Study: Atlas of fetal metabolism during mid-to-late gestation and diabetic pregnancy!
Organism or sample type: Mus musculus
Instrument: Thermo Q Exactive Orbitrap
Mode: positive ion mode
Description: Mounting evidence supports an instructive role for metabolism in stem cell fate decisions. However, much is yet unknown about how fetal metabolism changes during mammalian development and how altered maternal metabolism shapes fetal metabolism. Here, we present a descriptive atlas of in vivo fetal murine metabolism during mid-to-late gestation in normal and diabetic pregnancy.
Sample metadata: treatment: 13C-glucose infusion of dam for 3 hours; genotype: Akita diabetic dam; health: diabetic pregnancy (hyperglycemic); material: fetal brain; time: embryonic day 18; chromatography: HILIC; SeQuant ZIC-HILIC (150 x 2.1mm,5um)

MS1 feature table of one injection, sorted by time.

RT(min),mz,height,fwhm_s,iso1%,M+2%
5.69,188.102,1.5e4,16,-,-
5.74,130.100,1.0e5,16,-,-
5.74,130.090,9.6e4,28,-,-
5.74,257.073,7.2e4,28,-,-
5.74,244.128,4.6e4,25,-,-
5.74,116.106,4.1e4,16,-,-
5.74,167.091,2.8e4,16,-,-
5.80,160.096,1.3e5,47,-,-
5.80,130.102,1.3e5,31,-,-
5.80,381.178,7.6e4,22,-,-
5.80,359.154,4.3e4,13,-,-
5.80,262.138,4.1e4,16,-,-
5.80,192.159,3.2e4,25,-,-
5.80,216.122,3.2e4,28,-,-
5.80,170.117,3.1e4,19,-,-
5.80,240.108,3.1e4,22,-,-
5.85,256.047,4.6e4,22,-,-
5.85,224.058,3.8e4,25,-,-
5.85,267.118,3.7e4,13,-,-
5.85,174.038,3.6e4,25,-,-
5.85,382.181,3.4e4,16,-,-
5.85,267.130,3.1e4,13,-,-
5.85,350.153,2.9e4,13,-,-
5.90,354.200,1.5e5,31,-,-
5.90,309.146,9.2e4,31,-,-
5.90,235.146,6.2e4,22,-,-
5.90,253.115,5.9e4,22,-,-
5.90,337.158,4.2e4,25,-,-
5.90,140.059,3.7e4,22,-,-
5.90,155.042,3.1e4,25,-,-
5.90,331.170,3.0e4,28,-,-
5.90,365.205,2.8e4,73,-,-
5.90,104.069,2.7e4,32,-,-
5.90,91.286,2.6e4,28,-,-
5.95,248.123,1.8e5,25,15,-
5.95,234.143,1.4e5,25,-,-
5.95,219.133,1.0e5,31,-,-
5.95,160.034,7.9e4,28,-,-
5.95,212.176,6.7e4,19,-,-
5.95,220.036,5.5e4,22,-,-
5.95,211.104,4.0e4,22,-,-
5.95,252.047,3.9e4,22,-,-
5.95,228.052,3.7e4,50,-,-
5.95,182.089,3.6e4,16,-,-
5.95,279.100,3.2e4,44,-,-
5.95,182.106,2.9e4,22,-,-
5.95,156.101,2.6e4,25,-,-
5.95,245.123,2.5e4,16,-,-
5.95,188.053,2.3e4,19,-,-
5.95,394.186,1.8e4,28,-,-
5.95,416.026,1.8e4,29,-,-
6.01,231.169,1.8e5,22,-,-
6.01,286.174,1.1e5,31,-,-
6.01,198.088,1.1e5,22,-,-
6.01,204.062,1.1e5,22,-,-
6.01,117.087,1.1e5,28,-,-
6.01,226.044,1.1e5,28,-,-
6.01,119.049,9.3e4,19,-,-
6.01,254.122,8.8e4,22,-,-
6.01,123.044,8.7e4,19,-,-
6.01,235.079,8.5e4,190,-,-
6.01,212.012,7.3e4,50,-,-
6.01,272.078,6.2e4,25,-,-
6.01,498.278,6.1e4,31,-,-
6.01,144.065,5.7e4,37,-,-
6.01,154.026,5.6e4,25,-,-
6.01,297.143,5.1e4,22,-,-
6.01,217.117,4.8e4,25,-,-
6.01,352.106,3.8e4,16,-,-
6.01,372.081,3.7e4,19,-,-
6.01,306.079,3.7e4,19,-,-
6.01,73.076,3.1e4,28,-,-
6.01,227.138,2.6e4,32,-,-
6.01,243.107,2.4e4,16,-,-
6.06,147.043,1.5e5,22,-,-
6.06,158.092,1.1e5,28,-,-
6.06,350.100,1.1e5,19,-,-
6.06,157.097,7.3e4,41,-,-
6.06,371.111,6.6e4,19,-,-
6.06,284.097,6.5e4,31,-,-
6.06,174.148,6.3e4,28,-,-
6.06,176.091,5.4e4,78,-,-
6.06,180.068,4.4e4,25,-,-
6.06,182.053,4.4e4,22,-,-
6.06,355.204,3.5e4,38,-,-
6.06,152.070,3.4e4,28,-,-
6.06,379.169,2.6e4,29,-,-
6.06,97.991,2.2e4,78,-,-
6.06,71.073,1.6e4,19,-,-
6.11,188.034,1.7e5,19,-,-
6.11,330.167,8.8e4,31,-,-
6.11,190.143,5.1e4,25,-,-
6.11,225.086,4.7e4,22,-,-
6.11,183.078,3.1e4,28,-,-
6.11,235.117,3.0e4,59,-,-
6.11,182.146,2.5e4,22,-,-
6.16,117.076,1.2e5,19,-,-
6.16,369.211,6.9e4,25,-,-
6.16,169.122,2.5e4,62,-,-
6.22,162.083,1.3e5,16,-,-
6.22,160.125,8.3e4,22,-,-
6.22,393.167,7.0e4,31,-,-
6.22,162.276,6.1e4,22,-,-
6.22,357.211,1.9e4,28,-,-
6.27,213.063,1.5e5,19,-,-
6.27,162.123,1.2e5,28,-,-
6.27,162.059,9.2e4,25,-,-
6.27,160.110,9.0e4,16,-,-
6.27,160.138,7.1e4,15,-,-
6.27,175.057,6.1e4,19,-,-
6.27,160.186,5.2e4,22,-,-
6.27,247.128,5.0e4,34,-,-
6.27,408.175,4.5e4,16,-,-
6.27,160.078,4.4e4,25,-,-
6.27,160.119,4.4e4,16,-,-
6.27,160.146,3.9e4,12,-,-
6.27,407.108,3.9e4,16,-,-
6.27,364.115,3.7e4,19,-,-
6.27,146.097,3.5e4,19,-,-
6.27,219.071,3.5e4,22,-,-
6.27,155.106,2.6e4,47,-,-
6.27,274.186,1.9e4,22,-,-
6.32,386.193,7.3e4,22,-,-
6.32,164.066,7.0e4,59,-,-
6.32,176.104,6.8e4,19,-,-
6.32,349.206,5.7e4,12,-,-
6.32,123.040,5.6e4,148,-,-
6.32,102.091,4.9e4,25,-,-
6.32,270.118,4.7e4,22,-,-
6.32,175.081,4.6e4,25,-,-
6.32,246.144,4.3e4,15,-,-
6.32,181.007,3.6e4,31,-,-
6.32,362.119,3.2e4,12,-,-
6.32,208.190,2.6e4,25,-,-
6.32,166.097,2.6e4,50,-,-
6.32,238.091,2.3e4,22,-,-
6.32,230.114,2.1e4,41,-,-
6.32,468.242,2.0e4,16,-,-
6.32,452.320,1.9e4,28,-,-
6.32,114.055,1.7e4,19,-,-
6.37,596.214,1.3e5,22,25,-
6.37,162.081,7.5e4,19,-,-
6.37,279.117,5.6e4,19,-,-
6.37,112.076,5.5e4,19,-,-
6.37,160.156,4.9e4,18,-,-
6.37,160.060,4.6e4,19,-,-
6.37,228.107,4.4e4,44,-,-
6.37,161.130,4.3e4,25,-,-
6.37,480.125,4.2e4,16,-,-
6.37,154.044,4.1e4,177,-,-
6.37,165.113,3.7e4,38,-,-
6.37,230.041,3.6e4,19,-,-
6.37,276.143,2.9e4,16,-,-
6.37,178.107,2.4e4,25,-,-
6.42,269.038,1.7e5,19,-,-
6.42,144.101,9.6e4,25,-,-
6.42,183.043,9.0e4,28,-,-
6.42,162.168,8.0e4,34,-,-
6.42,398.129,7.3e4,19,-,-
6.42,139.017,5.7e4,125,-,-
6.42,150.075,4.8e4,34,-,-
6.42,291.020,4.2e4,19,-,-
6.42,175.045,3.8e4,19,-,-
6.42,213.015,3.6e4,16,-,-
6.42,254.068,3.2e4,22,-,-
6.42,502.107,2.4e4,12,-,-
6.42,217.179,2.4e4,47,-,-
6.42,334.138,2.1e4,16,-,-
6.42,104.082,1.7e4,25,-,-
6.42,257.168,1.3e4,16,-,-
6.47,162.141,1.1e5,16,-,-
6.47,162.076,6.6e4,47,-,-
6.47,262.128,5.3e4,19,-,-
6.47,262.101,3.7e4,16,-,-
6.47,380.189,2.8e4,212,-,-
6.47,260.073,2.5e4,19,-,-
6.47,218.101,2.0e4,59,-,-
6.53,206.062,1.0e5,19,-,-
6.53,209.072,9.5e4,19,-,-
6.53,202.070,9.2e4,16,-,-
6.53,342.200,6.9e4,22,-,-
6.53,168.076,5.8e4,19,-,-
6.53,208.044,4.3e4,38,-,-
6.53,219.026,4.1e4,31,-,-
6.53,204.077,4.0e4,19,-,-
6.53,156.101,3.9e4,22,-,-
6.53,207.065,3.4e4,19,-,-
6.53,129.065,3.4e4,31,-,-
6.53,204.117,3.3e4,16,-,-
6.53,292.034,3.2e4,13,-,-
6.53,183.096,3.1e4,34,-,-
6.53,215.138,2.8e4,34,-,-
6.53,264.107,2.8e4,22,-,-
6.53,497.225,2.7e4,16,-,-
6.53,208.069,2.7e4,13,-,-
6.53,414.139,2.6e4,13,-,-
6.53,201.106,2.3e4,19,-,-
6.53,188.175,2.3e4,44,-,-
6.53,236.112,2.3e4,38,-,-
6.53,236.149,2.1e4,16,-,-
6.53,214.031,2.0e4,19,-,-
6.53,104.067,1.7e4,22,-,-
6.53,260.088,1.7e4,13,-,-
6.58,198.096,1.6e5,22,19,-
6.58,225.071,1.6e5,22,-,-
6.58,102.055,1.1e5,10,-,-
6.58,344.088,7.3e4,25,-,-
6.58,330.128,7.1e4,16,-,-
6.58,192.065,5.9e4,19,-,-
6.58,248.112,5.9e4,25,-,-
6.58,210.060,5.3e4,22,-,-
6.58,127.050,3.6e4,19,-,-
6.58,145.049,3.4e4,19,-,-
6.58,351.157,3.4e4,13,-,-
6.58,174.039,3.2e4,34,-,-
6.58,246.133,3.1e4,38,-,-
6.58,244.117,2.6e4,82,-,-
6.58,276.154,2.0e4,16,-,-
6.58,274.175,2.0e4,19,-,-
6.58,272.133,1.4e4,16,-,-
6.63,440.204,1.1e5,72,18,-
6.63,212.057,6.6e4,38,-,-
6.63,332.073,4.7e4,22,-,-
6.63,574.092,4.6e4,19,-,-
6.63,190.081,4.1e4,22,-,-
6.63,190.118,3.1e4,25,-,-
6.63,350.100,2.9e4,16,-,-
6.63,360.138,2.8e4,22,-,-
6.63,186.096,2.4e4,13,-,-
6.63,487.211,2.2e4,13,-,-
6.63,165.075,2.1e4,19,-,-
6.68,255.117,1.6e5,22,-,-
6.68,288.137,1.5e5,22,-,-
6.68,208.078,1.2e5,19,-,-
6.68,253.110,1.1e5,22,-,-
6.68,283.120,1.0e5,25,-,-
6.68,254.113,1.0e5,22,-,-
6.68,189.106,8.9e4,28,-,-
6.68,244.047,7.6e4,22,-,-
6.68,284.124,7.0e4,22,-,-
6.68,275.092,6.8e4,19,-,-
6.68,200.112,6.7e4,28,-,-
6.68,256.120,6.4e4,22,-,-
6.68,207.107,5.3e4,22,-,-
6.68,261.137,5.0e4,22,-,-
6.68,257.123,4.8e4,19,-,-
6.68,276.095,4.8e4,19,-,-
6.68,277.088,4.6e4,22,-,-
6.68,210.084,4.2e4,19,-,-
6.68,416.154,3.7e4,16,-,-
6.68,259.130,2.8e4,16,-,-
6.68,206.132,2.4e4,19,-,-
6.68,287.134,2.4e4,16,-,-
6.68,193.133,2.3e4,34,-,-
6.68,188.091,1.6e4,28,-,-
6.68,372.082,1.5e4,16,-,-
6.74,304.099,1.5e5,19,32,22
6.74,212.086,1.4e5,25,-,-
6.74,314.083,1.3e5,16,-,-
6.74,164.029,9.3e4,19,-,-
6.74,280.109,7.8e4,16,-,-
6.74,277.099,7.6e4,19,-,-
6.74,221.041,6.8e4,19,-,-
6.74,285.127,6.6e4,22,-,-
6.74,219.097,5.1e4,25,-,-
6.74,266.029,4.2e4,13,-,-
6.74,310.119,3.8e4,19,-,-
6.74,209.081,3.6e4,16,-,-
6.74,345.167,3.4e4,19,-,-
6.74,422.104,3.3e4,19,-,-
6.74,307.109,3.1e4,13,-,-
6.74,234.096,3.0e4,22,-,-
6.74,401.175,2.5e4,22,-,-
6.74,327.102,2.4e4,19,-,-
6.74,251.053,2.1e4,16,-,-
6.79,233.062,1.5e5,37,23,22
6.79,174.075,1.4e5,19,-,-
6.79,176.127,1.3e5,22,-,-
6.79,292.101,1.2e5,22,-,-
6.79,120.075,1.2e5,16,-,-
6.79,120.071,1.1e5,22,-,-
6.79,120.047,1.1e5,22,-,-
6.79,120.083,1.1e5,16,-,-
6.79,213.084,9.5e4,12,-,-
6.79,384.148,9.3e4,28,-,-
6.79,198.042,8.6e4,16,-,-
6.79,120.058,7.5e4,22,-,-
6.79,503.206,7.4e4,19,-,-
6.79,313.122,7.4e4,19,-,-
6.79,236.072,7.3e4,28,-,-
6.79,302.143,6.6e4,19,-,-
6.79,411.159,6.4e4,19,-,-
6.79,301.141,6.3e4,22,-,-
6.79,380.150,6.2e4,12,-,-
6.79,232.042,5.6e4,31,-,-
6.79,543.181,5.3e4,16,-,-
6.79,260.171,5.0e4,22,-,-
6.79,402.188,4.8e4,16,-,-
6.79,187.107,4.8e4,25,-,-
6.79,200.102,4.2e4,28,-,-
6.79,396.127,4.1e4,12,-,-
6.79,239.122,4.0e4,12,-,-
6.79,311.107,3.7e4,28,-,-
6.79,335.103,3.5e4,16,-,-
6.79,230.026,3.4e4,44,-,-
6.79,155.042,3.0e4,13,-,-
6.79,268.084,2.7e4,12,-,-
6.79,432.179,2.5e4,12,-,-
6.79,186.123,2.3e4,31,-,-
6.79,359.182,2.3e4,12,-,-
6.79,151.096,2.2e4,41,-,-
6.79,309.040,2.2e4,16,-,-
6.79,128.070,2.1e4,16,-,-
6.79,308.163,2.0e4,12,-,-
6.79,171.089,1.9e4,28,-,-
6.84,212.105,1.8e5,50,-,-
6.84,219.047,1.7e5,12,-,-
6.84,302.133,1.6e5,19,-,-
6.84,189.086,1.5e5,22,-,-
6.84,290.133,1.4e5,19,27,24
6.84,212.061,1.2e5,62,-,-
6.84,358.195,1.2e5,22,17,-
6.84,79.022,9.5e4,74,-,-
6.84,212.074,8.4e4,28,-,-
6.84,474.159,5.8e4,12,-,-
6.84,346.123,5.7e4,16,-,-
6.84,186.106,5.2e4,41,-,-
6.84,441.153,4.5e4,19,-,-
6.84,382.198,4.1e4,41,-,-
6.84,487.277,3.4e4,19,-,-
6.84,502.273,3.0e4,16,-,-
6.84,142.086,2.6e4,38,-,-
6.84,196.080,2.5e4,38,-,-
6.84,300.127,2.5e4,12,-,-
6.84,230.078,2.3e4,15,-,-
6.84,196.063,2.1e4,16,-,-
6.84,139.050,1.5e4,28,-,-
6.89,120.031,1.7e5,15,-,-
6.89,271.139,1.6e5,15,-,-
6.89,279.046,1.2e5,12,-,-
6.89,213.093,1.2e5,53,-,-
6.89,120.101,9.9e4,15,-,-
6.89,148.060,7.6e4,28,-,-
6.89,212.125,7.5e4,72,-,-
6.89,146.165,6.4e4,66,-,-
6.89,212.114,6.2e4,25,-,-
6.89,212.111,5.8e4,15,-,-
6.89,181.089,4.6e4,38,-,-
6.89,212.068,4.1e4,16,-,-
6.89,231.096,3.7e4,22,-,-
6.89,182.093,3.3e4,34,-,-
6.89,294.117,3.3e4,15,-,-
6.89,477.209,3.3e4,12,-,-
6.89,210.096,2.9e4,34,-,-
6.89,218.149,2.7e4,12,-,-
6.89,434.332,1.8e4,31,-,-
6.94,773.073,1.8e5,12,-,-
6.94,212.177,8.4e4,22,-,-
6.94,401.213,6.8e4,19,-,-
6.94,203.102,5.0e4,12,-,-
6.94,240.107,4.7e4,22,-,-
6.94,308.089,3.8e4,44,-,-
6.94,317.153,2.0e4,38,-,-
6.99,620.121,1.7e5,12,-,-
6.99,223.080,1.6e5,21,-,-
6.99,219.133,1.2e5,15,-,-
6.99,328.112,9.6e4,12,-,-
6.99,233.112,9.6e4,12,-,-
6.99,284.079,6.4e4,15,-,-
6.99,212.052,5.6e4,31,-,-
6.99,222.143,3.1e4,12,-,-
6.99,209.076,2.7e4,47,-,-
7.05,280.090,1.4e5,15,-,-
7.05,315.148,1.2e5,18,-,-
7.05,311.134,1.0e5,21,-,-
7.05,247.139,1.0e5,15,-,-
7.05,469.196,9.8e4,12,-,-
7.05,312.138,9.3e4,12,-,-
7.05,284.065,4.1e4,12,-,-
7.10,283.109,1.7e5,12,-,-
7.10,310.131,1.2e5,15,-,-
7.10,314.145,9.7e4,24,-,-
7.10,114.055,6.1e4,12,-,-
7.15,258.143,1.4e5,12,-,-
7.15,508.136,1.4e5,15,-,-
7.15,258.078,1.1e5,18,-,-
7.20,751.091,1.5e5,15,-,-
7.20,398.031,1.4e5,24,-,-
7.24,252.033,1.8e5,18,-,-
7.34,257.090,1.8e5,18,-,-
7.34,115.050,9.4e4,30,-,-
7.39,249.155,1.8e5,32,-,-
7.39,325.152,8.3e4,32,-,-
7.45,647.131,1.3e5,21,-,-
7.45,73.790,1.0e5,15,-,-
7.50,344.166,9.4e4,30,-,-
7.59,169.057,1.4e5,12,-,-
7.59,189.122,1.3e5,18,-,-
7.59,367.148,1.2e5,18,-,-
7.64,147.052,1.7e5,12,-,-
